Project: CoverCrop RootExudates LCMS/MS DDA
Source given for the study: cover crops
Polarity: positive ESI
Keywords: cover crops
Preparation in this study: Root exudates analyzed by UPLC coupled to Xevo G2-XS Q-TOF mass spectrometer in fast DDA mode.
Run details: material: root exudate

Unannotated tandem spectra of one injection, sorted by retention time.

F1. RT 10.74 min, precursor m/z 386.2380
57.0383: 529
121.1013: 661
159.0596: 720
186.9935: 367
189.1015: 411
198.8639: 338
215.1192: 367
243.1431: 470
266.1475: 514
304.2104: 617
340.2326: 367
345.2259: 999
346.2422: 367
346.3459: 353

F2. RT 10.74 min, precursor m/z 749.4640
130.0406: 72
407.1273: 66
417.1837: 63
467.2750: 78
483.3344: 72
538.9275: 66
549.3381: 111
588.8438: 93
615.2324: 90
626.8159: 93
649.3863: 105
709.9814: 81
732.4464: 87
749.4655: 999

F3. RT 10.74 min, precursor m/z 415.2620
105.0693: 44
198.9447: 45
267.2093: 62
326.1322: 42
333.1800: 42
345.2010: 57
371.2033: 47
374.3008: 999
375.1945: 65
375.2315: 60
375.3036: 342

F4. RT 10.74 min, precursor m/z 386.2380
107.0929: 476
121.1032: 267
123.1160: 267
196.1152: 267
217.1659: 256
234.1800: 290
285.2111: 290
304.2031: 999
345.1853: 651
346.2512: 302
369.1819: 325
369.2455: 383
369.2893: 290
370.1959: 267

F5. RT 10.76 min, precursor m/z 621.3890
199.0957: 140
212.1388: 658
226.0066: 165
273.1955: 165
474.9523: 140
492.2714: 165
502.0725: 146
512.7761: 360
518.4318: 146
527.2111: 146
564.3247: 152
564.9683: 165
581.3652: 201
621.3947: 999

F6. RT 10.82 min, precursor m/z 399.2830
97.0436: 447
163.1528: 517
173.1252: 999
173.1339: 768
210.1670: 866
226.8815: 657
295.1474: 391
315.1759: 419
317.2208: 531
335.3122: 517
350.6515: 573
358.3452: 447
359.1549: 643
381.3296: 391

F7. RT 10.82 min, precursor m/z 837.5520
385.1685: 34
402.1739: 50
435.2115: 39
495.1108: 34
519.7253: 34
562.9885: 36
618.5784: 86
627.4608: 43
676.8383: 41
778.9384: 45
791.7780: 43
817.0854: 48
831.1005: 70
837.5550: 999

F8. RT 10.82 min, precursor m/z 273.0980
88.0766: 269
97.0165: 186
105.0792: 160
116.0512: 166
131.0881: 288
149.0754: 166
215.0839: 429
230.1127: 999
245.1709: 199
256.2615: 211
257.1076: 288
258.1046: 775
258.1313: 250
259.1031: 762

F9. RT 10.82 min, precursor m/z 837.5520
85.0670: 34
231.1483: 27
233.1615: 19
243.9428: 20
255.0999: 16
494.2616: 21
554.4043: 34
594.8251: 64
641.2078: 31
708.6815: 19
714.7827: 18
770.9714: 27
796.9236: 17
837.5588: 999

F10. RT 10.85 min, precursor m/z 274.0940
117.0540: 235
146.1006: 253
153.0816: 460
187.0647: 235
191.0909: 280
206.1194: 226
213.0731: 271
218.1112: 623
231.1168: 999
231.1271: 476
256.2628: 244
258.1274: 406
259.1413: 596
260.1484: 235

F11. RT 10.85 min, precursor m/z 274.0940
159.0121: 386
163.0831: 603
173.1391: 554
230.1490: 524
231.1180: 663
232.1379: 554
242.1153: 652
244.1289: 603
258.1284: 356
259.0996: 519
259.1336: 999
259.1443: 593
260.1389: 356
272.1202: 405

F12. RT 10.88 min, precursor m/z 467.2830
385.1765: 999
385.1972: 123
386.1754: 89
386.2032: 41

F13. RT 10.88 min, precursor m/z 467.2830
206.1918: 46
219.1562: 43
238.8380: 45
273.1813: 58
327.1227: 61
352.8094: 68
381.2360: 75
385.1762: 999
385.1973: 110
386.1729: 222
386.1864: 119
427.2445: 116
427.3055: 46
437.0273: 48

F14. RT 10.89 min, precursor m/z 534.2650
149.1300: 196
151.1508: 173
188.1604: 274
230.1098: 227
298.1926: 165
316.9055: 204
321.0875: 180
327.0540: 204
352.3489: 957
352.3632: 999
421.0361: 165
431.2585: 180
490.2330: 220
493.3773: 188

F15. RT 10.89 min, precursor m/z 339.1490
136.0807: 80
224.0804: 86
225.0786: 146
240.1036: 104
251.0929: 118
265.1053: 190
279.1228: 336
293.1347: 236
293.1495: 82
307.1624: 283
322.1744: 999
322.1899: 213
323.1773: 237
323.1907: 120

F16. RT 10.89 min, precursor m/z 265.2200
93.0720: 702
93.0780: 611
98.9784: 879
133.0066: 507
141.0080: 457
156.8944: 440
184.1140: 558
196.1080: 846
209.1053: 406
237.1544: 778
248.1496: 812
251.0747: 474
251.1664: 999
251.1756: 549

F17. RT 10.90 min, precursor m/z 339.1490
209.1055: 73
225.0848: 100
226.0839: 83
253.1061: 98
265.1085: 260
268.2256: 100
279.1206: 289
293.1454: 298
307.1493: 213
307.1647: 158
308.1639: 84
322.1638: 135
322.1810: 999
323.1855: 83

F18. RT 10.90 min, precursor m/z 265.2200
93.0791: 492
131.0934: 477
149.0318: 999
156.0390: 462
157.1106: 567
182.9658: 462
183.0677: 626
209.1238: 507
221.1149: 671
222.1228: 492
223.1510: 880
223.9796: 567
224.0286: 507
226.0844: 432

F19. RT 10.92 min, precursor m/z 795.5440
291.1590: 42
398.9337: 31
404.2118: 28
435.2302: 28
454.2117: 39
469.5523: 37
492.3248: 31
510.1151: 31
682.0110: 34
686.1718: 29
713.9197: 29
773.5755: 31
778.2512: 87
795.5505: 999

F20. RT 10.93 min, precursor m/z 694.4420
184.0689: 215
287.2025: 47
385.1860: 41
413.1212: 43
417.2300: 41
432.1673: 59
525.3342: 41
551.0650: 43
572.4752: 53
597.7308: 165
606.3867: 41
637.2665: 69
653.3569: 99
694.4517: 999

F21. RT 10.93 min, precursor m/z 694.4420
147.1076: 534
179.9994: 558
184.0771: 534
191.0713: 581
315.1659: 534
381.1924: 697
467.7712: 488
468.9643: 581
485.5368: 627
534.2488: 488
575.2583: 558
604.5660: 627
609.0222: 999
657.3242: 813

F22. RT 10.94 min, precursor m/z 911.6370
411.3158: 36
501.1815: 49
516.3129: 49
626.6733: 118
674.6010: 36
694.4406: 36
748.3717: 36
759.9700: 38
781.0122: 44
855.1035: 60
866.2556: 45
874.4510: 49
904.0406: 40
911.6371: 999

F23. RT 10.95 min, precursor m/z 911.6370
253.1408: 35
305.2434: 33
415.0025: 33
574.1980: 38
639.3982: 79
648.6362: 44
707.4581: 38
740.2242: 40
773.0512: 49
830.9656: 117
861.0084: 128
878.1905: 44
894.3250: 46
911.6319: 999

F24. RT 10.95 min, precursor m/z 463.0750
115.0761: 48
147.0831: 63
149.0454: 145
149.0530: 121
171.1299: 48
207.0325: 380
208.0347: 52
223.0655: 125
224.0634: 79
224.0731: 54
281.0531: 999
282.0560: 165
423.2372: 87
445.3164: 57

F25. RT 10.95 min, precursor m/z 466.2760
109.1010: 112
131.0845: 112
133.0901: 161
133.1056: 99
209.0379: 145
233.1183: 99
285.0499: 99
300.1969: 141
326.9466: 141
385.1720: 999
385.1862: 432
425.2754: 120
426.2416: 112
439.2855: 108

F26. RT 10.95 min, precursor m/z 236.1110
67.9363: 190
79.0488: 234
97.0668: 182
97.0994: 208
107.0849: 321
108.0826: 234
137.1355: 182
162.1265: 615
180.0859: 234
192.0002: 312
194.1086: 251
206.0824: 242
221.1171: 999
221.1384: 294

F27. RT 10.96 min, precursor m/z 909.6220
162.1208: 47
195.1370: 61
415.2193: 41
478.3040: 90
561.1195: 41
583.2428: 45
644.2311: 45
649.4623: 41
767.0997: 63
769.1594: 41
863.5757: 90
879.5579: 65
880.7797: 54
909.6141: 999

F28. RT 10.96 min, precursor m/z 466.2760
133.0920: 95
147.1138: 88
151.0451: 212
181.0885: 139
223.0644: 157
255.0773: 88
259.3108: 84
369.1880: 95
385.1791: 999
385.2070: 106
422.3498: 135
425.2751: 283
425.3223: 153
458.6672: 88

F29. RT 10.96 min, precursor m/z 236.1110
105.0658: 206
107.0842: 287
113.9442: 242
124.0956: 368
136.0324: 188
153.0628: 215
190.9803: 278
208.0322: 215
220.1055: 378
220.1169: 178
221.1156: 706
221.1296: 999
222.0441: 188
222.1249: 179

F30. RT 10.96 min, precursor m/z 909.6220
264.7035: 54
271.1120: 40
395.1791: 42
526.2138: 56
530.9707: 40
615.0225: 44
778.2352: 56
799.3674: 58
823.2594: 48
874.2838: 48
891.4243: 40
892.5659: 48
894.5059: 46
909.6094: 999

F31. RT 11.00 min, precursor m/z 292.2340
83.0897: 447
91.0535: 425
93.0662: 425
98.0652: 447
104.9442: 723
126.1002: 531
153.1289: 702
179.0833: 999
193.1083: 829
201.0463: 489
209.1304: 574
234.1345: 468
246.1857: 468
250.1429: 447

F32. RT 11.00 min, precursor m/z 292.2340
83.0881: 583
91.0544: 999
95.0889: 978
119.0906: 895
123.0849: 937
157.1029: 479
161.0418: 604
179.0968: 541
194.1016: 895
201.0444: 500
222.1117: 500
249.1588: 812
251.0481: 750
264.1023: 791

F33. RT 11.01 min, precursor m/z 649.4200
230.9314: 237
272.1095: 294
335.0632: 208
359.2089: 227
377.2849: 227
436.2061: 208
468.8159: 218
506.0861: 313
506.2189: 313
513.2535: 426
521.3554: 246
626.7429: 332
633.2507: 436
649.4172: 999

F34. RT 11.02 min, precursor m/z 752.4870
124.0863: 406
187.1169: 453
275.1627: 312
303.2097: 890
378.3507: 312
438.3148: 562
459.1341: 359
480.1424: 999
547.7947: 500
567.4604: 983
571.9579: 328
608.8668: 359
671.9688: 328
739.8710: 375

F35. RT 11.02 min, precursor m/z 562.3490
136.0654: 444
199.0925: 488
245.0405: 555
251.1001: 866
303.1096: 533
326.8022: 533
404.3064: 710
405.1231: 933
450.2379: 622
475.2706: 466
478.2889: 555
513.8458: 644
517.3229: 999
522.1840: 511

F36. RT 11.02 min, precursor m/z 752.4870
147.0468: 57
236.1681: 62
354.9706: 45
548.1516: 45
559.7279: 45
564.0148: 45
585.9091: 45
621.2023: 52
630.9175: 92
686.1737: 64
691.2351: 59
699.9694: 69
721.3575: 59
752.4948: 999

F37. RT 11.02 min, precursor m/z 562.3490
80.0604: 730
254.0871: 373
321.2070: 999
363.0884: 403
382.1576: 626
400.8981: 492
403.1089: 403
427.2491: 403
440.1545: 716
461.4320: 492
466.2368: 433
467.2422: 477
523.2108: 611
554.8387: 939

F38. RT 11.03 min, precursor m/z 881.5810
151.0897: 21
393.7404: 21
432.2957: 21
648.9932: 49
690.6395: 22
748.6685: 30
800.9354: 19
819.3105: 25
832.1033: 25
863.0999: 30
881.5681: 340
881.5927: 999

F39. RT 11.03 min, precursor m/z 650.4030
279.1831: 628
301.0841: 685
302.1119: 942
305.1183: 600
337.7797: 600
353.9961: 886
358.8216: 999
438.1691: 628
447.2797: 600
519.2323: 771
549.2205: 600
553.0623: 685
599.8832: 685
610.1861: 743

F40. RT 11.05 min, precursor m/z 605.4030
112.1087: 599
140.0461: 732
234.8350: 466
252.0742: 466
284.1542: 555
302.0758: 533
303.1290: 444
371.1640: 511
436.2163: 533
465.2656: 511
496.1901: 488
522.8745: 488
530.4737: 999
589.7238: 688

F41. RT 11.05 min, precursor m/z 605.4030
129.0944: 384
175.0329: 338
185.1340: 584
241.0700: 384
244.0915: 999
273.1066: 323
275.1386: 630
301.0785: 415
343.1144: 431
390.0818: 354
402.8151: 369
437.1560: 600
462.3080: 569
570.2798: 384

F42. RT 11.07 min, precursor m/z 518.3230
192.0108: 803
209.1320: 568
290.2379: 548
301.1721: 921
316.0457: 901
321.2521: 647
335.1841: 960
349.1981: 509
395.1383: 568
397.1357: 862
397.1714: 686
435.9513: 548
442.3029: 999
478.2760: 647

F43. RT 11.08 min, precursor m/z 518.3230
147.0336: 581
181.1228: 511
213.1105: 534
245.1140: 604
268.0398: 697
303.0896: 743
311.1828: 557
319.1607: 999
331.1866: 534
436.9478: 627
446.4110: 651
481.8065: 836
487.3238: 604
505.9455: 860

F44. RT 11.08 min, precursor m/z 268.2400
71.0544: 847
73.0648: 586
146.0635: 521
168.1144: 934
171.1142: 586
172.1120: 934
186.1199: 934
216.1421: 695
225.1615: 565
226.1643: 521
252.0887: 543
252.1337: 586
253.0901: 999
253.1151: 825

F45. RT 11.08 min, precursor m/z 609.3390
230.1487: 115
305.2432: 292
318.2166: 104
323.0334: 127
406.2542: 115
435.2688: 146
457.2137: 107
463.3041: 177
464.3268: 127
470.1372: 138
512.8132: 180
517.2533: 127
527.9720: 119
609.3446: 999

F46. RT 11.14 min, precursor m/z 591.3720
143.0939: 645
260.0761: 484
291.0828: 500
295.0934: 677
330.1702: 435
367.0826: 500
374.9424: 435
409.2845: 419
437.2316: 451
465.3419: 387
469.1030: 999
491.2696: 548
491.7821: 355
573.3503: 419

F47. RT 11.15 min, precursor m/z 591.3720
109.1062: 265
134.0561: 256
174.1159: 714
189.1452: 291
325.1650: 194
404.4019: 212
405.2195: 238
405.3181: 194
417.3248: 309
507.3131: 309
528.2891: 212
550.3182: 635
563.5475: 273
591.3652: 999

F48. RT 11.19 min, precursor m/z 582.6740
167.1185: 489
204.0806: 595
223.0973: 425
233.0965: 447
287.0823: 489
301.1735: 468
343.1652: 489
355.0798: 510
391.0341: 999
404.2790: 595
465.2557: 510
480.0905: 553
506.8136: 681
554.3752: 532

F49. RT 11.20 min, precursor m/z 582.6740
192.0200: 656
221.2245: 628
223.1049: 885
275.1205: 999
307.0045: 970
343.1208: 656
346.8064: 885
372.7258: 656
385.1769: 828
438.1901: 628
439.2372: 685
482.1889: 685
541.3441: 771
543.4150: 742

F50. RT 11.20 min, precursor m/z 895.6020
353.2428: 73
515.8627: 31
554.9144: 40
590.8173: 44
692.7804: 31
700.0544: 86
745.5308: 33
765.2282: 35
814.9542: 35
822.4506: 40
833.6793: 124
836.2937: 38
837.3685: 33
895.5972: 999

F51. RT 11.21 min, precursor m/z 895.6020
233.0310: 32
413.1903: 33
441.2680: 33
527.3281: 32
596.9675: 35
692.6650: 47
700.2156: 32
732.9419: 30
768.1673: 39
811.2982: 30
813.9703: 42
875.9713: 50
883.2813: 35
895.5950: 999

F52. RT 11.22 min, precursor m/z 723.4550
112.1102: 510
193.0420: 510
414.2283: 673
485.2428: 612
547.2767: 571
591.3582: 999
603.5534: 571
635.3745: 775
642.9422: 530
664.9087: 714
677.2025: 489
687.4561: 571
688.3776: 510
705.2399: 489

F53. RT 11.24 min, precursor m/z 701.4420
238.1581: 56
278.9226: 49
389.2231: 64
396.2255: 54
417.1830: 49
448.9691: 132
475.3600: 54
570.8931: 49
626.2818: 49
634.2673: 60
644.6312: 126
660.7748: 64
691.3632: 60
701.4438: 999

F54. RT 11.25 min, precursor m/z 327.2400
105.0718: 642
109.1038: 785
134.0927: 464
137.0652: 999
180.1953: 785
192.0312: 785
195.1028: 535
205.1162: 606
205.1692: 660
241.1584: 500
249.1554: 553
256.1243: 482
271.1783: 553
327.2365: 785

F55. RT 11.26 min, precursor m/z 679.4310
152.0623: 317
212.0736: 211
337.1650: 365
339.8813: 192
371.8034: 202
401.3250: 192
413.3024: 192
418.1407: 202
442.9705: 211
536.6689: 240
562.1617: 365
622.4077: 999
662.1569: 269
662.2684: 202

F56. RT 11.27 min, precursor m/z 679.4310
59.0600: 83
184.0712: 79
391.8885: 83
400.3755: 100
462.7852: 166
501.1565: 114
501.2411: 135
575.9836: 83
586.8258: 76
598.8955: 176
637.6328: 86
644.4326: 173
661.1179: 73
679.4378: 999

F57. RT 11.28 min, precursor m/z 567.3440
120.0657: 682
145.0884: 804
209.0798: 609
230.8579: 633
238.1261: 682
268.1199: 706
282.1030: 999
366.8282: 731
366.8698: 950
377.3209: 731
399.1679: 585
483.2609: 755
524.2700: 682
567.3520: 877

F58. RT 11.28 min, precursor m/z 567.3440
120.0787: 353
165.0907: 312
192.1127: 312
221.1077: 312
322.9081: 624
331.1683: 298
358.1450: 366
375.2378: 298
438.2290: 448
438.2434: 575
487.2580: 529
501.8051: 366
526.3262: 312
567.3464: 999

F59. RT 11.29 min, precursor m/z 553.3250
97.0998: 434
133.0837: 456
140.0327: 434
207.0193: 434
251.0839: 456
266.0697: 739
309.2991: 456
317.1650: 456
379.1857: 673
426.2210: 478
467.1864: 456
475.2466: 804
494.4716: 999
517.3075: 652

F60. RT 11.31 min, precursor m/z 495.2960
114.0902: 423
245.0899: 847
256.2667: 508
266.1478: 423
317.1801: 576
343.1306: 423
353.6690: 457
395.2916: 406
410.2602: 474
445.2798: 593
445.3068: 593
461.4251: 457
477.4897: 762
478.2407: 999

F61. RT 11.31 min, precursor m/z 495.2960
163.0739: 549
181.0817: 509
227.0249: 999
281.1978: 607
327.2286: 842
369.1865: 529
381.1898: 764
390.1763: 686
395.1132: 490
445.2859: 509
445.7792: 470
451.1888: 803
454.2431: 647
455.3008: 509

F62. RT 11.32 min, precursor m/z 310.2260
102.0922: 264
109.1012: 184
131.0538: 220
135.1229: 250
136.1274: 389
161.1058: 323
164.9325: 198
184.1189: 294
184.1392: 176
196.0824: 191
207.1021: 330
212.1317: 286
270.2821: 999
293.1350: 235

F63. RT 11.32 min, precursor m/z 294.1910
93.0332: 599
133.0654: 999
134.0819: 690
147.0903: 599
150.0718: 527
151.1421: 745
167.0356: 636
169.1187: 454
185.1301: 618
195.1085: 581
212.1051: 436
225.0837: 618
266.1732: 454
279.1417: 581

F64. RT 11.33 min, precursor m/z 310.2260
69.0721: 143
86.0939: 168
108.0800: 205
167.0907: 149
198.1314: 143
217.2039: 174
226.1322: 286
236.1375: 143
237.0869: 143
261.1250: 187
270.2754: 999
270.2835: 578
270.9055: 149
294.1852: 156

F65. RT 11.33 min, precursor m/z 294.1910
69.0738: 343
79.0536: 284
93.0724: 362
97.0657: 382
97.0988: 284
133.0612: 373
164.9295: 411
173.0971: 460
176.9745: 274
201.0529: 284
207.0420: 284
227.1841: 323
266.0945: 294
294.1886: 999

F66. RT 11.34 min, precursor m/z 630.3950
189.1110: 381
223.0664: 581
232.1008: 400
352.7857: 654
389.2542: 490
397.2777: 400
403.2640: 672
431.1598: 381
445.2631: 418
492.2955: 472
498.7598: 581
545.3772: 381
571.3702: 999
609.3804: 472

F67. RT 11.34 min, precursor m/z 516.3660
95.0854: 416
134.0683: 479
134.0748: 520
187.1301: 500
200.2033: 479
244.8802: 500
316.2087: 479
318.1844: 520
321.0969: 999
322.0135: 458
452.1789: 479
457.2775: 437
475.1360: 437
475.2612: 458

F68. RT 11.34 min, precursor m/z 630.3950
178.1150: 231
261.1897: 274
281.0629: 999
328.2091: 253
356.0723: 362
377.2273: 263
383.1238: 318
449.2400: 242
459.2735: 285
529.1463: 253
548.4604: 285
589.2764: 318
603.3542: 395
613.4232: 428

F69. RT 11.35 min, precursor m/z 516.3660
141.1278: 131
141.1621: 143
237.9755: 143
274.2230: 149
289.1064: 178
300.2431: 131
316.2222: 137
336.9535: 268
353.6613: 143
443.3196: 143
471.3506: 155
472.3791: 143
499.3561: 999
499.3759: 160

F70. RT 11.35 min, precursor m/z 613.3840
90.0642: 70
95.0921: 131
161.0789: 89
186.1258: 89
277.1414: 77
325.1614: 98
328.2144: 79
371.2411: 103
386.0084: 70
415.2580: 142
461.3088: 114
473.3455: 999
573.3005: 133
573.3793: 84

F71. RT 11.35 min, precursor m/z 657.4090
152.0764: 173
177.1188: 284
286.1361: 999
321.2029: 229
412.9312: 201
498.4074: 194
517.7266: 333
536.8090: 187
552.2692: 173
557.9583: 208
573.3511: 257
639.9302: 180
643.6481: 201
657.4093: 655

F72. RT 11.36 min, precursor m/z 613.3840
101.0987: 69
133.0853: 177
147.0955: 81
162.0783: 90
207.0409: 62
310.3281: 175
313.2792: 65
342.8830: 60
352.2601: 62
388.2127: 81
440.7841: 272
473.3395: 999
486.3200: 83
574.0750: 113

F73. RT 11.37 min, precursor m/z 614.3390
116.0859: 67
258.9219: 93
302.2060: 64
321.2327: 71
358.1206: 67
381.1975: 90
401.2588: 117
473.3379: 999
474.3397: 143
475.3384: 117
513.4805: 186
593.3654: 148
596.9001: 59
614.3307: 95

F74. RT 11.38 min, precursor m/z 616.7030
59.0542: 396
117.1037: 476
123.9489: 412
143.0869: 523
321.2339: 698
387.2596: 983
404.4605: 412
417.2735: 602
418.2868: 983
457.2682: 396
476.3450: 602
496.9204: 476
559.8392: 999
580.4050: 555

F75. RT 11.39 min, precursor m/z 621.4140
249.8394: 49
289.1650: 49
303.1351: 44
303.2457: 173
422.3031: 125
468.9863: 69
549.2869: 44
575.3579: 47
576.3171: 95
581.2011: 49
581.2595: 100
581.2982: 58
586.5135: 47
621.4048: 999

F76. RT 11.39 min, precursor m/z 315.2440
95.0855: 868
102.0560: 782
106.0752: 847
111.1179: 912
175.1466: 586
176.1483: 912
185.1157: 651
193.1265: 999
194.1236: 782
227.1096: 977
241.1629: 564
243.2015: 651
254.1118: 912
297.2431: 651

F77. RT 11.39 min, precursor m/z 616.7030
90.0580: 296
115.0239: 214
116.0541: 255
133.0831: 265
300.9794: 418
369.2520: 245
373.1345: 999
405.2787: 449
417.2672: 510
455.3180: 234
480.2461: 275
506.1063: 367
533.3071: 255
577.1873: 326

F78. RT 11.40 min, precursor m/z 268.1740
80.9463: 323
98.9876: 999
112.0385: 492
144.0746: 369
165.0713: 384
182.0974: 353
185.1278: 384
186.1261: 630
197.0802: 369
228.2354: 353
238.1623: 446
238.1705: 551
252.1317: 476
268.1746: 615

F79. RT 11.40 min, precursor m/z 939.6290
345.8054: 26
376.2214: 30
466.8609: 34
627.3843: 36
649.8390: 36
662.4266: 32
687.6802: 27
724.0114: 27
791.7353: 33
844.9283: 26
898.9595: 32
923.3337: 47
939.6217: 999

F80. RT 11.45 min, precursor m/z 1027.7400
195.1476: 259
587.3967: 108
670.6205: 230
739.4145: 113
765.6269: 166
846.8699: 127
866.7150: 113
881.9517: 118
891.8284: 206
964.9211: 98
986.9837: 98
1007.7343: 103
1010.3561: 162
1027.7515: 999

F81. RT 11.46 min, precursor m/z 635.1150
217.0882: 970
253.2054: 646
344.8149: 705
345.2311: 559
421.2464: 559
427.8665: 940
433.3204: 559
521.0391: 588
531.3317: 999
542.4534: 764
546.3625: 823
605.2652: 911
607.3717: 646
614.7267: 823

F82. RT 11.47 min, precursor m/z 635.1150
131.0884: 59
221.1122: 57
222.1152: 59
276.1926: 64
347.1262: 88
440.0871: 74
491.7505: 59
494.3189: 140
570.9034: 95
585.1448: 57
616.7091: 62
621.6562: 59
624.7100: 114
635.1204: 999

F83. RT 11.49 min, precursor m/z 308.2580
98.9855: 382
109.1112: 558
154.1230: 338
176.1435: 309
178.0949: 309
179.1760: 309
180.1816: 456
191.1431: 353
199.1589: 603
200.1254: 309
201.0698: 896
234.0838: 367
278.2032: 999
292.2054: 323

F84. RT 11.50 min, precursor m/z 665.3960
258.1243: 874
310.2797: 524
355.2179: 999
365.8654: 549
386.2338: 949
387.2587: 674
447.2733: 549
452.3456: 574
494.3728: 524
495.6892: 599
510.9372: 549
538.7686: 524
599.3899: 674
648.5515: 599

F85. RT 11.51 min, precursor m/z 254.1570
79.0559: 394
81.0374: 515
129.9844: 363
152.1172: 454
171.1020: 363
172.0832: 666
172.1147: 787
185.1152: 999
186.0268: 591
214.0727: 984
225.0855: 999
237.1853: 424
237.2294: 545
238.1490: 621

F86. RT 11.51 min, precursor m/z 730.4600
288.1320: 585
371.1434: 512
413.0888: 682
445.2343: 438
448.1763: 512
502.3462: 999
504.7804: 585
537.7004: 487
573.3098: 585
600.8725: 487
607.0047: 487
695.4835: 487
697.4382: 487
699.2993: 463

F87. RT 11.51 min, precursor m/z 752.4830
115.1178: 65
207.1077: 48
224.0992: 50
335.2188: 73
428.8657: 65
445.3280: 45
462.0925: 54
505.2935: 48
546.7045: 50
554.8361: 56
605.3179: 56
620.4618: 60
667.6765: 58
752.4885: 999

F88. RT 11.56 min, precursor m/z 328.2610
117.9716: 642
123.1217: 595
189.1049: 571
217.1935: 999
217.8803: 523
232.1153: 666
258.1525: 571
265.8039: 618
269.2281: 880
287.2388: 785
288.1011: 808
301.2619: 547
312.2853: 737
328.2569: 808

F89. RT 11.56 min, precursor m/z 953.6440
276.9758: 70
305.1331: 35
444.8875: 130
448.9496: 52
517.2883: 60
595.9916: 39
650.9155: 81
727.7731: 39
908.0015: 39
912.9517: 35
930.5891: 35
949.6742: 37
953.6421: 999

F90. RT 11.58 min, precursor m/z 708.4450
176.0245: 73
219.1044: 122
240.1927: 64
246.3086: 64
287.0269: 58
388.1166: 58
423.2491: 64
434.3511: 61
504.1760: 61
563.3745: 76
651.2948: 61
662.4334: 58
663.4818: 58
708.4514: 999

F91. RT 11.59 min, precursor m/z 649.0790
159.1402: 999
189.1481: 446
214.0728: 410
216.9193: 410
238.2035: 910
252.1722: 785
310.1657: 696
314.6855: 392
330.2944: 553
492.4889: 392
544.8162: 392
556.8398: 392
603.4330: 607
608.3205: 678
